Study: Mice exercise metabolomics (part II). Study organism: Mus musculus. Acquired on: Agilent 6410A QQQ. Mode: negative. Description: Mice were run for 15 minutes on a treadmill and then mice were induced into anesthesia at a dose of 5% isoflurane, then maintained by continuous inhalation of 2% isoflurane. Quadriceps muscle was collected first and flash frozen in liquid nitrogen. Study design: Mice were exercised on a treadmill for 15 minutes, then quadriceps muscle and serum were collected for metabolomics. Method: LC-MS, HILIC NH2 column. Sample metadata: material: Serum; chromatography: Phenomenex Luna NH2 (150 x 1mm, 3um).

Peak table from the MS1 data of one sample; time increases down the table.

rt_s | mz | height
1880 | 417.074 | 1.3e3
1881 | 197.814 | 1.5e3
1881 | 233.002 | 1.3e3
1881 | 235.186 | 1.3e3
1882 | 274.054 | 1.6e3
1885 | 235.182 | 1.3e3
1887 | 312.911 | 1.4e3
1889 | 249.038 | 4.0e3
1890 | 325.020 | 1.6e3
1897 | 249.040 | 3.8e3
1897 | 283.267 | 3.0e3
1897 | 248.046 | 1.6e3
1898 | 193.057 | 1.9e3
1898 | 195.813 | 1.4e3
1900 | 325.024 | 1.5e3
1904 | 197.813 | 1.5e3
1909 | 172.960 | 5.1e3
1909 | 195.813 | 1.7e3
1912 | 288.911 | 2.5e3
1912 | 233.927 | 1.5e3
1915 | 154.949 | 2.6e3
1917 | 134.898 | 1.7e3
1918 | 258.923 | 1.9e3
1918 | 194.907 | 1.4e3
1918 | 232.998 | 1.3e3
1923 | 227.204 | 1.3e3
1923 | 194.910 | 1.3e3
1924 | 197.810 | 1.7e3
1926 | 171.141 | 1.7e3
1929 | 208.074 | 2.0e3
1929 | 958.973 | 1.7e3
1930 | 255.238 | 5.3e3
1930 | 274.056 | 1.3e3
1931 | 248.975 | 6.1e3
1931 | 261.060 | 2.7e3
1938 | 325.023 | 1.6e3
1941 | 195.813 | 1.4e3
1943 | 176.047 | 2.0e3
1947 | 288.912 | 2.5e3
1949 | 197.810 | 1.8e3
1950 | 248.047 | 1.6e3
1951 | 233.925 | 1.3e3
1954 | 227.204 | 1.4e3
1954 | 339.037 | 1.4e3
1956 | 417.075 | 1.4e3
1957 | 143.110 | 1.8e3
1958 | 194.908 | 1.4e3
1959 | 232.999 | 1.3e3
1959 | 209.070 | 1.3e3
1961 | 248.975 | 6.1e3
1961 | 171.140 | 1.7e3
1962 | 325.022 | 1.6e3
1962 | 256.238 | 1.3e3
1963 | 176.050 | 2.0e3
1969 | 171.142 | 1.5e3
1970 | 195.812 | 1.4e3
1972 | 59.017 | 1.6e3
1974 | 154.952 | 2.2e3
1975 | 258.923 | 1.5e3
1976 | 248.977 | 6.1e3
1982 | 417.072 | 1.3e3
1987 | 141.020 | 1.5e3
1990 | 176.048 | 2.4e3
1990 | 194.910 | 1.6e3
1991 | 283.269 | 2.8e3
1991 | 171.141 | 1.7e3
1993 | 258.927 | 1.6e3
1996 | 235.187 | 1.3e3
1998 | 263.058 | 1.3e3
2001 | 274.055 | 1.8e3
2002 | 197.811 | 1.7e3
2002 | 325.022 | 1.6e3
2006 | 197.808 | 1.7e3
2007 | 176.048 | 1.9e3
2010 | 285.103 | 2.9e3
2011 | 248.975 | 6.6e3
2012 | 143.113 | 1.4e3
2016 | 283.267 | 3.3e3
2018 | 210.934 | 4.1e3
2020 | 193.056 | 2.0e3
2021 | 258.924 | 1.7e3
2031 | 154.949 | 3.0e3
2035 | 176.047 | 2.3e3
2039 | 233.927 | 1.4e3
2041 | 345.091 | 1.3e3
2042 | 208.073 | 1.7e3
2043 | 197.810 | 2.1e3
2047 | 274.053 | 1.6e3
2049 | 417.075 | 1.3e3
2050 | 325.022 | 1.5e3
2052 | 263.056 | 1.4e3
2055 | 261.059 | 3.0e3
2057 | 966.001 | 3.5e3
2057 | 157.126 | 2.5e3
2057 | 115.079 | 1.8e3
2065 | 143.110 | 1.6e3
2066 | 958.973 | 1.6e3
2067 | 256.239 | 1.4e3
2068 | 141.019 | 1.9e3
2070 | 157.124 | 2.2e3
2071 | 234.923 | 1.5e3
2072 | 996.012 | 4.4e3
2073 | 982.998 | 1.7e3
2077 | 193.062 | 1.8e3
2077 | 274.061 | 1.5e3
2080 | 141.024 | 1.4e3
2084 | 193.054 | 1.7e3
2084 | 208.072 | 1.6e3
2084 | 171.139 | 1.3e3
2085 | 258.922 | 1.6e3
2087 | 283.265 | 2.8e3
2090 | 285.103 | 2.7e3
2091 | 283.268 | 2.7e3
2091 | 171.142 | 1.8e3
2095 | 143.111 | 1.4e3
